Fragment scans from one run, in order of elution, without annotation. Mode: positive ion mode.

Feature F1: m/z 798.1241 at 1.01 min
160.0754,100
161.0774,19
177.1004,25
204.0868,3
622.0253,11
623.0268,2

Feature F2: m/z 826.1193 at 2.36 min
138.0562,7
145.0438,3
186.0681,3
188.0713,68
189.0697,8
204.0895,3
205.0625,3
205.0981,17
206.1061,5
274.0907,4
366.1321,3
622.0275,100
622.9756,6
623.0320,18

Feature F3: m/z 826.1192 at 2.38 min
138.0533,3
186.0675,3
188.0707,46
189.0742,3
205.0971,27
206.0989,3
622.0279,100
622.9636,2
623.0344,12

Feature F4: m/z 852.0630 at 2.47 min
127.0362,8
182.0490,8
186.0786,11
204.0909,73
205.0862,12
229.1565,54
230.1602,21
231.1687,19
256.0752,20
274.0927,100
275.0942,23
292.1019,78
366.1426,60
367.1369,19

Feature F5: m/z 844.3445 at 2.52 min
163.0599,39
168.0666,12
173.0897,41
204.0870,100
205.0907,8
225.1236,9
295.1017,25
325.1101,11
366.1366,50
501.2731,13
532.2648,12
559.2822,8
704.2844,10
704.3430,45

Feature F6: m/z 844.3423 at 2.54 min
145.0513,17
163.0590,69
168.0611,14
173.0932,27
204.0868,100
205.0898,18
241.0690,11
295.0991,15
325.1102,12
366.1411,40
454.2212,15
454.7217,18
704.3440,46
705.3400,27

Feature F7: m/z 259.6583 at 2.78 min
84.0815,8
103.0521,8
116.0605,6
120.0792,59
121.0813,9
130.0875,7
142.0658,16
143.0721,8
145.0761,12
159.0906,9
170.0601,100
171.0616,17
175.1194,24
188.0700,28

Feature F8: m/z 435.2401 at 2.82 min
130.0846,12
140.0710,16
147.1145,21
183.1499,13
185.0888,12
190.0492,15
203.1007,100
204.1030,22
229.1240,13
230.0426,48
231.0989,57
244.1618,44
325.1827,26
396.2241,20

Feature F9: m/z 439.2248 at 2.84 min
110.0702,53
143.1192,63
171.1120,25
199.1109,19
215.1373,97
221.1018,27
227.1033,16
230.0422,100
267.1082,40
354.1711,23
354.6723,14
356.1454,20
396.1520,25
424.1428,18

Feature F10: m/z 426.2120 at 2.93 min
147.1138,19
177.0558,58
213.1223,41
217.0830,56
226.1516,23
237.1200,24
244.1647,100
245.0767,20
248.1010,15
265.1194,17
341.1523,14
343.1653,36
373.1740,17
391.1841,16

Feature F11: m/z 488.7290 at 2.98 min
120.0805,100
121.0810,11
177.1013,18
191.1193,12
205.0970,10
219.1120,8
231.1086,7
255.1457,23
272.1705,10
276.1332,28
343.2064,34
344.2113,7
458.2332,16
459.2358,6

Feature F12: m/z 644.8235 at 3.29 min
158.0902,17
186.0896,30
214.1181,100
215.1186,22
285.1540,23
316.1082,13
400.1789,24
416.2603,13
430.1620,19
501.2283,13
512.2039,13
529.2289,30
602.3323,15
628.3019,12

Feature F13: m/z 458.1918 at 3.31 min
110.0703,37
130.0661,32
136.0750,100
147.0795,19
159.0923,47
193.0979,13
213.0873,17
213.1578,12
229.1531,16
249.0965,19
267.1096,44
275.1212,13
404.1718,31
439.1938,14

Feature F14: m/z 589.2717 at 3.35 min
86.0957,16
157.1324,100
158.1358,12
185.1279,81
185.1659,9
186.1273,13
213.1605,7
239.1755,9
244.1313,6
272.1229,6
284.1946,11
310.1728,7
587.1349,9
589.2777,6

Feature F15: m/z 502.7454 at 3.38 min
129.1023,13
175.1185,15
177.0594,14
183.1487,45
189.0929,12
211.1460,22
215.1428,16
229.1525,12
235.1055,100
236.1084,13
263.1015,13
268.1677,13
371.6979,23
372.1879,14

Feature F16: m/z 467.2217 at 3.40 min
84.0785,10
86.0980,17
135.0427,13
136.0752,47
146.0595,16
157.0644,11
163.0392,100
175.1199,10
220.0976,81
221.0949,13
229.1560,14
251.1020,46
291.1690,21
308.1935,21

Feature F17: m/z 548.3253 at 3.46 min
86.0966,24
116.0723,12
199.1792,100
200.1828,14
203.1021,19
215.1392,13
226.1202,12
227.1743,44
228.1780,11
231.1002,26
244.1637,28
325.1802,18
341.1795,12
358.2021,12

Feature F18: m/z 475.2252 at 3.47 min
102.0541,7
110.0698,7
120.0806,7
136.0763,100
147.0434,8
156.0755,19
213.1247,7
221.0912,9
235.1162,23
253.1285,65
265.1175,29
292.1287,13
293.1152,11
366.2143,8

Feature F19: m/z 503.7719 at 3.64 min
109.0296,7
129.1011,7
136.0754,24
159.0949,9
162.0552,100
190.0493,59
208.0616,50
229.1559,19
245.1465,23
246.1465,8
251.1391,17
273.1420,16
298.0726,6
334.0945,11

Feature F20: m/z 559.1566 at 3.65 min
120.0807,6
162.0550,100
163.0574,13
169.1306,3
190.0497,34
191.0550,5
208.0610,13
215.0806,3
255.1575,3
270.0777,4
272.1690,4
279.1212,4
316.0982,3
334.0861,3

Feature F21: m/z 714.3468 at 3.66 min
151.0444,3
183.1490,3
185.1648,10
203.1225,12
207.0659,5
213.1574,8
215.1415,4
229.1546,100
230.1532,13
231.1160,9
231.1572,3
352.0954,3
387.1867,3
712.3598,3

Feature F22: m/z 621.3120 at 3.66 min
263.1370,17
295.1661,11
313.1750,13
331.9518,10
393.9723,17
413.9761,17
415.9712,17
455.9910,17
457.9809,11
475.9917,25
477.9879,51
540.0069,100
541.0123,15
558.0181,37

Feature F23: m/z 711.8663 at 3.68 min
177.0598,5
185.1614,8
190.0521,5
207.0622,6
208.0624,8
209.0651,3
213.1592,13
229.1542,100
230.1580,11
268.0763,3
328.1846,4
334.0963,10
352.1019,6
397.2428,3

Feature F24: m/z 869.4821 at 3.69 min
208.0636,29
440.1768,27
457.2126,22
542.2927,40
553.2642,57
554.2630,25
570.2832,56
580.3540,22
638.3500,28
666.3505,56
667.3469,42
683.3750,100
684.3721,40
869.4918,33

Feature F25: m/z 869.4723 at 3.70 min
187.1061,15
207.0655,16
341.2211,14
553.2611,36
554.2626,19
570.2869,74
571.2858,25
638.3530,17
655.3769,17
656.3757,12
666.3525,37
683.3663,100
684.3704,26
869.4786,28

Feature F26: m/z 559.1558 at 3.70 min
136.0778,3
162.0550,100
163.0568,10
177.0417,2
187.1104,3
190.0207,2
190.0493,31
191.0544,2
201.1189,3
208.0606,17
209.0634,3
213.1183,3
251.1463,3
316.0814,2

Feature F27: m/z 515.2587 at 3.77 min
104.0535,37
120.0796,25
130.0848,9
159.0915,11
183.0659,8
199.1061,10
201.1213,8
206.0992,25
248.1599,21
251.1217,100
252.1230,13
279.1171,25
446.2643,34
447.2591,10

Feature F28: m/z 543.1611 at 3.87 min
86.0977,6
146.0604,100
147.0671,8
162.0571,19
174.0542,31
177.0561,6
183.1455,7
190.0506,7
192.0639,9
208.0674,8
213.1201,8
215.1311,5
248.1259,5
300.0892,5

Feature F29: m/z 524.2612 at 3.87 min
117.0532,11
145.0293,12
146.0531,7
147.1193,8
159.0829,8
187.1075,8
200.0928,12
200.1444,7
218.1026,100
219.1072,13
228.0852,14
234.1124,7
266.1512,7
313.1722,11

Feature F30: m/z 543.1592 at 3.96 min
146.0600,100
147.0633,8
162.0515,9
174.0537,24
175.0486,5
192.0664,13
201.1208,4
208.0611,10
211.1452,5
215.1405,15
244.1680,5
246.0747,7
247.1438,4
463.1617,5

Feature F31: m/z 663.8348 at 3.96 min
177.0562,11
187.1432,13
203.1201,52
215.1373,28
229.1554,100
230.1555,15
231.1180,25
261.1564,8
263.1368,10
323.1039,8
337.1115,8
371.1903,12
662.3287,8
663.8436,9

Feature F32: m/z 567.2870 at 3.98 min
136.0750,100
137.0788,16
147.0425,11
201.1244,9
207.1216,13
221.0924,9
235.1158,33
265.1158,68
266.1168,9
292.1330,9
293.1122,47
350.1367,16
437.2528,48
438.2524,12

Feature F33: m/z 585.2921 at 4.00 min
116.0690,7
120.0784,6
138.0544,13
166.0493,100
167.0486,7
181.0970,6
233.1277,5
251.1389,6
263.1390,7
295.1663,18
296.1703,5
297.1585,5
541.2618,6
585.2894,6

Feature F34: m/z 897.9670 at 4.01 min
192.0625,18
207.0665,11
208.0173,9
229.1131,11
229.1529,100
230.1583,17
316.0860,17
335.1573,8
352.0963,9
472.2674,9
477.2732,13
560.1555,9
651.1573,9
720.2186,9

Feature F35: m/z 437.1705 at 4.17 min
147.0451,13
213.1253,4
306.0530,6
316.0636,9
318.0564,7
321.0810,5
336.0558,5
348.0857,12
349.0729,12
366.0983,7
378.0959,100
379.1061,22
420.1348,14
421.1456,5

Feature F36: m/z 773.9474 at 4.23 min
126.0209,6
337.2523,3
462.2678,22
463.2666,7
480.2770,100
481.2797,31
482.2804,8
483.2868,2
498.2863,22
499.2898,8
500.2831,3
516.2968,8
517.2985,4

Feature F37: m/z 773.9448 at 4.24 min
126.0210,4
337.2545,3
355.2626,3
462.2666,22
463.2703,6
464.2645,3
480.2782,100
481.2813,37
482.2812,9
483.2841,3
498.2894,23
499.2899,7
516.2973,8
517.3019,3

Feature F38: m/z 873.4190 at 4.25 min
207.0619,14
231.0615,25
256.1669,20
388.1003,54
462.2635,19
473.1892,16
480.2744,43
501.1825,62
502.1866,12
572.2169,100
573.2278,26
643.2549,89
644.2536,25
756.3340,14

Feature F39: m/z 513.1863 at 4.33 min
126.0213,27
145.0292,24
159.1156,6
177.0544,100
178.0589,12
208.0648,7
209.1329,6
211.1395,4
213.1616,6
227.1380,7
319.2430,5
335.2363,4
337.2527,9
462.2673,6

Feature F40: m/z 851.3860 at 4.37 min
147.0435,9
177.0538,100
178.0541,19
190.0516,9
207.0650,12
235.1469,13
265.1308,16
265.1580,57
266.1614,13
411.1956,22
441.2027,38
442.2076,14
474.2653,10
538.2783,9

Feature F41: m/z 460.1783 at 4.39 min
120.0795,33
148.0574,25
172.1339,33
177.0570,47
189.1129,28
200.1239,18
212.1585,23
217.0489,19
229.0922,19
243.1540,19
249.1470,89
267.1587,33
294.2422,100
441.2977,19

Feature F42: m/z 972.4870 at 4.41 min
146.0619,19
190.0517,16
207.0657,17
355.2257,14
501.1840,31
502.1888,13
572.2209,51
573.2218,28
643.2558,100
644.2573,23
645.2556,14
756.3492,58
757.3292,16
855.4033,21

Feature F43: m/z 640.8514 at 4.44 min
199.1443,20
199.1788,68
200.1860,18
207.1141,23
213.1608,16
227.1282,15
227.1724,100
228.1792,16
235.1018,18
244.1710,32
326.2421,56
349.1352,13
364.1475,16
397.3204,19

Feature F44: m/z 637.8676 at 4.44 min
116.0734,9
199.1446,12
199.1780,56
200.1807,14
207.1124,10
213.1648,11
227.1753,100
228.1800,17
235.1123,10
244.1655,10
312.2258,9
326.2426,80
327.2370,8
425.3082,14

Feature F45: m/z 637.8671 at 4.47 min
86.0954,16
136.0775,10
171.1482,13
175.1183,9
199.1442,16
199.1803,69
200.1835,10
227.1747,100
228.1772,12
326.2437,65
327.2466,10
397.3191,9
425.3195,14
475.2839,9

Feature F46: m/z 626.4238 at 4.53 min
120.0825,7
181.0516,14
183.1441,6
185.1292,7
216.1340,6
246.9280,5
247.9368,5
393.9765,5
541.0098,16
542.0098,8
622.0346,5
623.0318,100
624.0326,46
626.4200,8

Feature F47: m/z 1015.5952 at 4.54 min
338.2606,7
462.2658,100
463.2686,30
464.2692,8
480.2782,78
481.2914,18
482.2881,7
483.2876,7
498.2881,69
499.2975,26
500.2974,10
501.2969,7
516.2944,39
517.2921,10

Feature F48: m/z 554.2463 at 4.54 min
105.0691,5
116.0740,6
147.9975,5
162.0237,4
185.1270,5
187.1481,5
299.1854,5
462.2752,4
500.2184,8
518.2288,14
536.2423,18
537.2339,5
538.2387,5
554.2444,100

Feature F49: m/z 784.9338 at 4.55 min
177.0495,7
207.0661,14
337.2537,11
462.2686,46
463.2715,33
464.2713,16
480.2777,48
481.2798,14
482.2845,11
498.2867,46
499.2889,8
516.2993,17
538.2825,100
539.2855,28

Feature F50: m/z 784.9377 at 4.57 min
207.0692,13
337.2534,31
338.2594,11
462.2660,94
463.2588,19
464.2756,11
480.2788,53
481.2885,13
498.2819,62
516.2962,34
517.3018,11
520.2703,23
538.2775,100
539.2812,26

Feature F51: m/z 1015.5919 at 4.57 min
207.0599,9
337.2498,12
462.2028,12
462.2650,100
463.2693,22
464.2805,12
480.2308,14
480.2756,67
481.2837,16
482.2732,13
498.2830,74
499.2788,14
516.3029,40
517.2909,13

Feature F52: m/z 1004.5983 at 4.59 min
177.0573,12
207.0666,13
229.1544,44
261.1590,24
374.2454,67
375.2459,30
462.2668,58
480.2782,34
481.2790,16
489.3107,100
490.3132,36
491.3064,14
498.2933,33
516.3019,15

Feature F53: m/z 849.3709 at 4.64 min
147.0462,23
177.0563,91
190.0487,8
207.0623,9
248.1256,10
323.0906,33
326.2326,15
341.1103,11
411.1896,8
439.1854,100
440.1971,11
585.2262,18
586.2292,10
615.2308,31

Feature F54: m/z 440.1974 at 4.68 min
114.0882,2
130.0714,3
145.0285,22
177.0540,100
178.0579,8
217.0752,2
252.1443,2
265.1533,11
301.1818,3
319.1878,8
323.0907,4
392.7632,2
401.1922,2
422.1588,5

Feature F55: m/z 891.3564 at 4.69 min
177.0545,100
181.0448,17
207.0654,28
269.1644,11
288.1190,10
291.1352,80
292.1267,12
382.1451,17
387.1451,28
415.1407,20
433.1442,11
441.2029,14
579.1866,19
580.1887,12

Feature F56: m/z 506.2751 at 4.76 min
116.0754,4
143.1176,4
155.1087,4
159.1129,5
199.0189,9
213.1317,5
214.1476,6
227.1712,4
275.1852,4
287.1952,4
329.1706,100
330.1761,15
331.1779,6
367.2436,6

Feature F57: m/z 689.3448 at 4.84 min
126.0209,27
141.1044,9
146.0588,72
147.0643,8
174.0547,42
175.0574,12
192.0652,100
208.0634,8
337.2592,11
355.2618,20
398.2017,9
462.2695,17
480.2787,21
513.3235,9

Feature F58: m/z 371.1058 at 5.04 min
91.0555,5
107.0832,5
122.0714,6
128.0644,5
141.0694,4
182.0611,22
193.1654,5
194.0621,6
195.0657,10
197.1357,4
200.2047,4
228.0478,100
229.0536,14
230.0503,7

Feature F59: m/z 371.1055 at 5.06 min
107.0874,5
131.0823,5
167.0771,7
194.0603,6
198.0332,5
201.2047,10
206.1052,5
216.1994,10
228.0464,100
229.0524,13
230.0422,9
249.0019,6
251.0917,5
306.9358,5

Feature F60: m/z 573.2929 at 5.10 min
116.0692,9
120.0813,8
154.0497,9
163.0747,6
170.0795,12
204.0968,9
239.1339,7
263.1404,14
267.1348,7
283.1642,100
284.1663,17
311.1624,19
312.1643,7
571.3011,6

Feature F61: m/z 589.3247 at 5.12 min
99.0789,10
116.0697,19
177.0518,16
218.1512,10
220.0960,100
221.0979,35
222.0610,9
227.1771,8
229.1475,10
267.1761,12
289.1862,16
325.1008,10
361.1685,9
471.2106,8

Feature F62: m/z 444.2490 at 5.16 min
120.0809,4
122.0604,18
130.0511,5
138.0918,100
139.0928,11
140.1057,9
150.1258,5
207.1476,21
223.1828,5
233.1621,5
251.1752,25
252.1800,7
279.1712,8
444.2538,5

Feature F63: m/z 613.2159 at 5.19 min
145.0278,23
169.0724,5
170.0562,4
177.0552,100
178.0592,14
219.1451,4
246.1081,4
341.1838,4
420.1440,17
421.1516,4
437.1653,16
438.1743,4
479.2767,4
499.3285,4

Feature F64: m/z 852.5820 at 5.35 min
177.0541,21
229.1553,9
230.1614,8
344.2601,10
359.1890,8
361.2851,77
362.2921,22
365.3186,15
379.2430,11
379.2944,100
380.3005,25
381.2951,9
496.2897,9
497.2798,17

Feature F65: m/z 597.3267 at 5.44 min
86.0984,7
110.0739,8
116.0716,9
184.0709,8
210.0898,60
228.1001,16
238.0856,100
239.0885,20
256.0972,28
323.1357,9
323.1724,47
324.1780,19
351.1681,19
352.1786,8

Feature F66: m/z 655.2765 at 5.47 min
115.0834,6
136.0733,7
141.0176,6
148.0072,7
156.0698,6
165.0874,8
181.1596,6
200.1053,6
201.1269,9
251.1543,6
273.2179,6
279.1079,8
461.2683,13
655.2744,100

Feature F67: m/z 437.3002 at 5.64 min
97.1031,11
138.1267,7
147.0417,9
171.0859,14
190.1568,7
204.1769,100
205.1747,17
221.0747,7
222.1891,8
267.2070,70
276.1990,38
277.1990,11
321.2216,9
339.2297,13

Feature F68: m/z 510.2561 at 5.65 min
84.0797,13
138.0501,15
147.0447,9
184.0723,19
218.9877,7
223.1842,7
251.1375,12
254.1133,15
299.1352,8
300.1204,31
324.1638,7
413.2057,33
493.3017,7
510.2562,100

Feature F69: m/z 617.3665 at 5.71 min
120.0813,48
121.0984,23
131.0677,26
137.0551,36
151.0747,100
165.0907,44
187.1452,29
199.0216,73
423.3248,24
441.3244,40
442.3418,23
455.9807,28
540.0065,53
599.3379,24

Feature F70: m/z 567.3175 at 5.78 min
86.0971,5
116.0698,5
141.0164,6
151.0771,18
175.0724,9
191.1067,12
198.0901,74
199.0936,8
200.1083,5
205.1144,6
226.0859,100
227.0891,11
339.1711,7
340.1741,5

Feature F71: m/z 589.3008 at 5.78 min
116.0659,7
145.1001,7
201.1659,6
203.1720,8
248.0732,6
281.1396,6
347.1582,7
352.2377,6
379.1617,21
399.3299,9
446.2395,17
492.2062,11
492.2486,12
589.3000,100

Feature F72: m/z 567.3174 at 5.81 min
110.0709,5
116.0695,5
147.0995,3
151.0789,5
175.0741,4
198.0914,44
199.0971,10
226.0861,100
227.0918,20
229.1627,8
321.1501,5
339.1675,6
341.1737,3
387.0947,3

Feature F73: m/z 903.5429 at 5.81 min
183.1450,6
188.0703,5
206.0494,5
279.2345,6
308.1296,5
417.3238,7
452.2478,5
465.1004,5
498.2649,6
589.1622,6
589.2476,16
589.2999,100
590.3072,38
591.3017,10

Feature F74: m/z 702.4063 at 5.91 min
116.0713,3
201.1234,3
202.0864,3
215.1400,6
227.1761,3
229.1557,4
243.1467,3
287.1750,13
297.1640,3
333.0886,3
333.1807,100
334.1781,17
446.2650,6
474.2606,10

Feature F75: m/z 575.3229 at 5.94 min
124.1054,20
158.0952,11
171.1037,8
172.1139,16
206.1020,13
229.1564,9
271.1798,100
272.1861,11
299.1786,45
300.1837,11
319.1824,35
399.2499,27
400.2505,11
412.2655,9

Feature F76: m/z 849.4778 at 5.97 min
119.0862,9
133.0677,6
287.1778,8
299.1463,5
315.1702,14
384.2284,4
412.2260,5
415.2133,19
416.2186,5
437.1934,100
438.1530,6
438.1990,18
480.2480,28
734.4102,6

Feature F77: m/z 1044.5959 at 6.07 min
104.1070,11
184.0770,8
217.0886,4
311.2562,4
409.2253,3
450.3054,4
468.2293,3
468.3058,100
469.3101,22
470.3107,5
490.2891,13
492.2904,3
502.2951,3
698.3657,3

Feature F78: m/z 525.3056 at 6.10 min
116.0681,5
147.0808,7
163.0711,6
177.0529,6
184.0752,100
185.0818,19
198.9734,6
231.1014,5
259.1491,5
269.1637,31
270.1349,5
270.1687,9
278.1302,5
297.1634,13

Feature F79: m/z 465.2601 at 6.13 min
86.0955,3
98.9871,2
104.1085,15
124.9992,13
155.0067,2
159.1141,2
184.0732,100
285.2464,5
450.2911,3

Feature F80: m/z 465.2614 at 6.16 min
104.1091,28
105.0708,6
109.0642,7
121.1030,6
124.9953,12
128.0757,7
145.1049,13
154.0853,6
155.0106,6
184.0728,100
208.9051,7
231.9755,8
251.9928,7
370.3037,6

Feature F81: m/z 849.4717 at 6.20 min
229.1530,18
271.1422,15
287.1713,37
299.1459,17
315.1700,56
384.2365,14
412.2164,18
452.2787,14
456.2461,21
480.2488,100
481.2503,33
497.3066,14
621.3290,17
734.4158,17

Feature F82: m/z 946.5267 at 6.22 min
229.1533,17
263.1395,26
315.1682,16
412.2270,19
428.2573,12
462.2380,23
494.3225,100
495.3300,21
525.3078,11
541.3474,14
569.3337,26
577.3021,30
716.4026,23
831.4597,18

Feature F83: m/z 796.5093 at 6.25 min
86.0934,3
104.1072,34
184.0746,3
215.1389,3
457.2307,44
458.2400,17
459.2507,2
494.3192,5
516.3068,100
517.3089,25
518.3201,4

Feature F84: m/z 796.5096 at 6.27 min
86.0981,5
104.1071,30
147.0371,2
163.0589,2
167.0714,2
184.0786,3
233.0715,2
457.2306,48
458.2380,16
476.3215,2
494.3195,4
516.3042,100
517.3090,25
518.3101,7

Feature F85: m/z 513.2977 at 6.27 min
104.1067,43
146.9561,2
146.9801,10
311.2580,5
457.1260,2
457.2327,100
458.2343,6
473.1964,3
476.3123,3

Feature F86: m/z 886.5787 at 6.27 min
104.1072,38
145.0597,4
175.1241,5
184.0780,4
226.0159,5
392.2539,4
457.2289,17
458.2347,8
491.1050,5
494.3374,9
516.3082,100
517.3010,19
518.3138,11
566.3152,5

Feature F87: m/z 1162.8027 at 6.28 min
482.3374,3
494.3315,13
495.3268,4
516.2233,3
516.3069,100
517.3099,29
518.3275,5

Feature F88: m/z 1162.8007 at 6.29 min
104.1039,5
105.0938,4
187.1558,5
201.0615,4
209.1508,5
313.2044,5
457.2366,9
460.2808,4
494.0300,5
494.3202,15
495.3404,8
516.3056,100
517.3043,23
518.3194,7

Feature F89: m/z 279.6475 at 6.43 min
86.0985,9
104.1065,28
105.0711,9
112.9911,17
124.9992,32
130.9974,8
172.9497,15
184.0746,100
185.0746,9
190.9622,10
210.9658,10
216.9813,15
228.9787,16
240.1024,8

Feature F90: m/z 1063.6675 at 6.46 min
104.1058,20
184.0735,6
313.2808,6
454.2860,8
483.2451,10
520.3387,91
521.3411,22
522.3391,6
542.3231,100
543.3238,30
544.3436,49
545.3439,15
1061.6689,11
1063.6658,20

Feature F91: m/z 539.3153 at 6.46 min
86.0982,4
104.1074,56
123.0454,2
146.9818,9
184.0686,2
337.2724,4
483.2486,100
484.2485,9
502.3239,3
503.3339,2

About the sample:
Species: Mus musculus
Mass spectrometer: maXis
Study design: Antibiotic-treated mice were gavaged with individual bile acids (glycocholic, taurocholic, tyrosocholic, or a phenylalanocholic/leucocholic/tyrosocholic mix) or vehicle. Tissues and blood from many body sites were profiled by LC-MS to map bile acid distribution.
Treatment: gavage of Tyrosocholic acid
Method: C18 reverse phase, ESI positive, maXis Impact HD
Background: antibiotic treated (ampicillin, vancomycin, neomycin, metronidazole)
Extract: methanol-water (7:3)
Health: healthy
Material: colon
Title: Antibiotic Mice All Tissue
